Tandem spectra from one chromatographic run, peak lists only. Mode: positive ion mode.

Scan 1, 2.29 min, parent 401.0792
401.0775 100
383.1859 3
321.1209 95
302.1337 2
284.1201 2
277.0955 7
187.0708 2
173.0905 2
116.0704 4
84.0798 2

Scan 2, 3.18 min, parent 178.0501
178.0497 100
160.1114 2
160.0752 11
150.0908 1
134.0054 1

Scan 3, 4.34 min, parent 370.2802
359.9983 66
352.1523 64
352.0869 72
157.9775 56
147.1015 44
115.0749 100
103.0749 66

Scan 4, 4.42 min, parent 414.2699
347.2244 83
224.0531 100
217.1921 89
167.1064 81
140.1380 97
138.9155 88
131.0874 80
115.0746 93
103.0751 84
101.0314 79

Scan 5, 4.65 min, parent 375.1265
375.1606 100
375.1263 36

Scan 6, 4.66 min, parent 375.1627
375.1947 5
375.1620 100
375.1262 17

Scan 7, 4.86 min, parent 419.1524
419.1963 100
419.1409 93

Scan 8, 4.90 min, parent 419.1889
419.1938 100
407.9966 1

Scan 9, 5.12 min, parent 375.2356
375.2345 100
234.1483 1

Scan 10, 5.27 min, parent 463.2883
463.2915 100
463.2124 19

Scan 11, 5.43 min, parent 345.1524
345.1509 100
328.1547 1
310.2006 1
272.1850 1
99.0437 1

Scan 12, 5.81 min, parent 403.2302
403.2319 100
345.1876 1
331.2080 24

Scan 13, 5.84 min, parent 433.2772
433.2809 100
303.1038 1
148.1115 2

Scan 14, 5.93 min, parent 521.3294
521.3282 100
521.2579 13

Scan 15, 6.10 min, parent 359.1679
359.1671 100
287.1823 1

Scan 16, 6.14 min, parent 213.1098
213.1091 100
185.0955 1

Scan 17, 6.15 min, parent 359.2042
359.2032 100
359.1679 30

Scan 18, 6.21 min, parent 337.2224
309.0730 100

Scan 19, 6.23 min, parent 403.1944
403.2289 24
403.1901 100

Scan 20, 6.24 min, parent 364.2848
364.2475 100
364.1061 17
364.0307 24
363.1168 12
363.0128 2

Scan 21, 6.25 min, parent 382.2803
364.1889 97
364.1521 100

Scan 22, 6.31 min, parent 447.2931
447.2961 100
447.2090 36

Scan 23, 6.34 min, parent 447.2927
447.2954 100
447.2095 40

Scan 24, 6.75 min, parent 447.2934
447.2931 100
447.2061 16
446.2806 13

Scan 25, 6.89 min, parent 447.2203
432.3080 83
431.9964 100
347.1300 100

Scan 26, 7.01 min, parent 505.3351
505.3340 100
505.2613 18

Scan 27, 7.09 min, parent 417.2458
417.2501 100
417.2059 45

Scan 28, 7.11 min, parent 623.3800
500.3022 36
499.2970 100
498.2944 42
374.2151 32
373.2094 21

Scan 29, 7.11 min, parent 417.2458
417.2458 40
417.2033 100

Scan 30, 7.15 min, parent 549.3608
549.3627 100
549.2794 38

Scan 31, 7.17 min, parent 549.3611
549.3533 100
549.2875 26

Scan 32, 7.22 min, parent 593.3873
593.5037 3
593.3895 100
593.3130 23

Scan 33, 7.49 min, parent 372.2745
359.9965 100

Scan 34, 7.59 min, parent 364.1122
364.2841 8
364.2500 11
364.2252 21
364.1890 20
364.1080 54
364.0296 100
363.1172 50
363.0242 8

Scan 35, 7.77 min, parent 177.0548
153.0694 100

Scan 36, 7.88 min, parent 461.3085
461.3081 100
460.2574 16

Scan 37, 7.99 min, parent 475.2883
475.2863 100
474.2722 12

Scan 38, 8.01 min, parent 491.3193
491.3170 100
490.3013 11

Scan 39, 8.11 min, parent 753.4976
753.6620 3
753.4936 100

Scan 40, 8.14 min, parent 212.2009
212.2005 100
170.1536 1

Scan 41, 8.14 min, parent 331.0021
313.2203 96
313.1834 100
271.1712 94

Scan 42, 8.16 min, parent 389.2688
386.0109 100

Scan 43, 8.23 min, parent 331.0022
313.2149 82
313.1792 95
303.1349 67
299.1979 67
285.1823 66
271.1689 100
271.1328 60
257.1513 56
201.1251 57
121.1002 63

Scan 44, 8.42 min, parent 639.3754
351.1902 6
333.1801 22
319.1625 4
307.2020 3
305.1851 4
301.1541 11
291.1694 100
208.0962 37
182.1171 4
166.0857 11

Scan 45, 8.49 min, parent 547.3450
547.3449 100

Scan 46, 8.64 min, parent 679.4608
679.6011 3
679.4601 100

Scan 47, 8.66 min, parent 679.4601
679.4586 100

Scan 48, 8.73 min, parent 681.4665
681.4647 100
680.4616 40

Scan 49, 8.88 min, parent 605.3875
605.3854 100

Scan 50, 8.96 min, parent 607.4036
607.4008 100
606.3456 15

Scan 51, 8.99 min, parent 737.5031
737.6628 4
737.6168 3
737.5008 100

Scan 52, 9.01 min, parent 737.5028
737.5006 100

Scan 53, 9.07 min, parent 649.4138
649.4114 100

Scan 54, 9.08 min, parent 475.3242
475.3289 100
457.2648 1
443.2215 1
130.0851 1

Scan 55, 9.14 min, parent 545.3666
545.3652 100
503.3179 1

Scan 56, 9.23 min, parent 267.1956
267.1949 100

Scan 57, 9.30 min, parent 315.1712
315.1694 100
283.1128 2
216.1562 1
186.1642 3
181.0862 2
170.0851 61
154.1080 31
153.1017 2
115.9670 1
114.9609 2

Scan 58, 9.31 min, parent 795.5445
795.7236 3
795.5418 100

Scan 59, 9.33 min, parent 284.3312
284.3304 100
284.1420 2
284.1066 6
284.0539 19
283.0540 2

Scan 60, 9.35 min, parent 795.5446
795.7241 4
795.6688 3
795.5411 100

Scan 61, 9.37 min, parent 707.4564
707.4521 100

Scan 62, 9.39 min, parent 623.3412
623.4189 17
623.3381 100
622.4195 35

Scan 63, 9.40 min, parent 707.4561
707.4524 100

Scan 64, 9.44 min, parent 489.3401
489.3381 100

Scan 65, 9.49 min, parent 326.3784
326.3769 100
326.1085 15
326.0117 4
325.3282 2
325.0952 1

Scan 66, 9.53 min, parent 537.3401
537.3386 100

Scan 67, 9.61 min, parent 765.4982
765.6654 3
765.4914 100

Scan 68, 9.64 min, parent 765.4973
765.4937 100

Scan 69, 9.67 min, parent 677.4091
677.4052 100

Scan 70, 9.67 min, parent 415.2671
415.3002 11
415.2634 100

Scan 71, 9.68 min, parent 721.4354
721.5867 3
721.4312 100

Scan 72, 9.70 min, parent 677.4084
677.5497 3
677.4059 100

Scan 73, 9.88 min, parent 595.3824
595.3796 100

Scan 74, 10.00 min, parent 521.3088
521.3054 100
409.1910 1
297.0701 1
121.1013 1

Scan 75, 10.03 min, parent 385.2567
385.2895 12
385.2545 100

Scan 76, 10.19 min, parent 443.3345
443.3351 100
433.0003 4
431.9965 7
151.1008 3

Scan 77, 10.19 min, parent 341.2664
341.3948 14
341.2650 100
341.1246 6
341.0335 6
340.3925 4
340.0284 1

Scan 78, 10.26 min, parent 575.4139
575.5235 3
575.4103 100
574.4042 2

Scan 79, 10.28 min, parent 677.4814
677.4785 100

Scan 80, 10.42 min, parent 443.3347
443.3331 100
134.0706 1

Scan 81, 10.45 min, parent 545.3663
545.3606 100

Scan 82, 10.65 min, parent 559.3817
559.3791 100

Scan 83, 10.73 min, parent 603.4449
603.4422 100

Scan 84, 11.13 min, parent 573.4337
573.4313 100

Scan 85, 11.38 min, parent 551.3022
551.2986 100
524.3100 1
523.3062 3

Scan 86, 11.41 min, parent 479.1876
479.1845 15
474.1800 100
456.1694 28
451.1640 59
316.1684 23
275.1292 19
274.1217 49
261.1137 30
260.1060 53
246.0905 26

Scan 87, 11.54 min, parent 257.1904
257.1890 100
239.1787 1

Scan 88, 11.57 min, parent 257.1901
257.1890 100
239.1787 1

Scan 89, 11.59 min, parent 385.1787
385.1777 100
367.3345 1
367.2972 2
367.2604 1
353.2494 1
177.1631 1
173.1316 1
161.1313 1
109.1007 1
95.0851 1

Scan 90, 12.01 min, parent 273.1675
273.1656 100
255.1733 2
241.1263 1

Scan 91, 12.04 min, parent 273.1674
273.1657 100
255.1733 1
241.1226 1

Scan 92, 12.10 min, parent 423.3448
423.3425 100
331.9232 1
199.0941 3
156.8146 1
141.1270 1
135.1166 2
133.0855 2
109.1016 3
95.0856 1
89.0595 2

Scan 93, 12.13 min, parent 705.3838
585.4277 100
538.1771 65
504.8457 68
331.1067 66
289.1265 63
234.2032 63
167.9264 63
151.2000 63
107.0856 76
74.8750 86

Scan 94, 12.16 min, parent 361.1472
361.2196 16
361.1828 15
361.1456 100
361.0819 13
360.3615 1
359.9980 1

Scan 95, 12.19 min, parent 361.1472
361.2213 15
361.1832 15
361.1458 100
361.0836 13
360.3618 1
359.9990 1

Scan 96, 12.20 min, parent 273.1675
273.1661 100
255.1735 1

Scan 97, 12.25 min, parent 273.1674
273.1661 100
255.1735 1

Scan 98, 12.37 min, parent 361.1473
361.2197 17
361.1828 16
361.1458 100
361.0854 9
360.3603 1
359.9977 1

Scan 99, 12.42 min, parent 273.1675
273.1663 100
255.1746 1

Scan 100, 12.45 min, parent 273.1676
273.1662 100
255.1732 1

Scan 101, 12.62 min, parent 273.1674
273.1659 100
273.1295 20
273.0945 12
273.0605 2

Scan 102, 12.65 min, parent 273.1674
273.1660 100
273.1299 20
273.0942 11

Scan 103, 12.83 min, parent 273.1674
273.1660 100
273.1295 18
273.0926 11

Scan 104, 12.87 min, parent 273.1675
273.1660 100
273.1297 20
273.0952 11

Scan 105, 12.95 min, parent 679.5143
679.5124 100
661.4903 3
451.3020 3
450.2985 3
437.2865 21
436.2838 22
435.2820 9
418.2717 1
413.0048 1
101.0430 1

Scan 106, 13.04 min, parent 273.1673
273.1661 100
255.1747 1

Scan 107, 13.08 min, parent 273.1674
273.1660 100
273.1295 19
273.0933 11

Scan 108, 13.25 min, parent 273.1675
273.1663 100
273.1303 20
273.0952 12

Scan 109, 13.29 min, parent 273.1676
273.1661 100
273.1296 20
273.0951 13

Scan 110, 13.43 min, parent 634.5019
634.4995 100
408.2706 1
363.2687 5
362.2651 26
349.2529 10
348.2496 59
309.2386 1

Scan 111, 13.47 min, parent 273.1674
273.1661 100
273.1299 20
273.0938 11

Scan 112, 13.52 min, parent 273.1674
273.1662 100
273.1296 20
273.0948 12

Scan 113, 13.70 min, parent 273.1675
273.1660 100
273.1297 18
273.0931 12

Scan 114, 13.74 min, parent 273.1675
273.1663 100
273.1284 19
273.0930 12

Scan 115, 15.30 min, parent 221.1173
221.1140 100
203.1424 16
203.1057 12
179.1060 13
175.1474 15
175.1113 14
161.1319 26
161.0956 22
161.0594 14
147.1162 17

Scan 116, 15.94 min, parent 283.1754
265.1593 10
255.1375 4
239.1472 6
223.1132 6
177.1117 14
173.0957 5
147.0804 4
133.0854 77
107.0697 8
89.0592 100

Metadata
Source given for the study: environmental samples
Mass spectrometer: LTQ Orbitrap Elite
Material: seawater or river water
Setting: river water (Tijuana River)
Site: Tijuana River
Latitude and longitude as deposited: 32.55 N, 117.08 W
Extract: PPL solid-phase extraction
Method: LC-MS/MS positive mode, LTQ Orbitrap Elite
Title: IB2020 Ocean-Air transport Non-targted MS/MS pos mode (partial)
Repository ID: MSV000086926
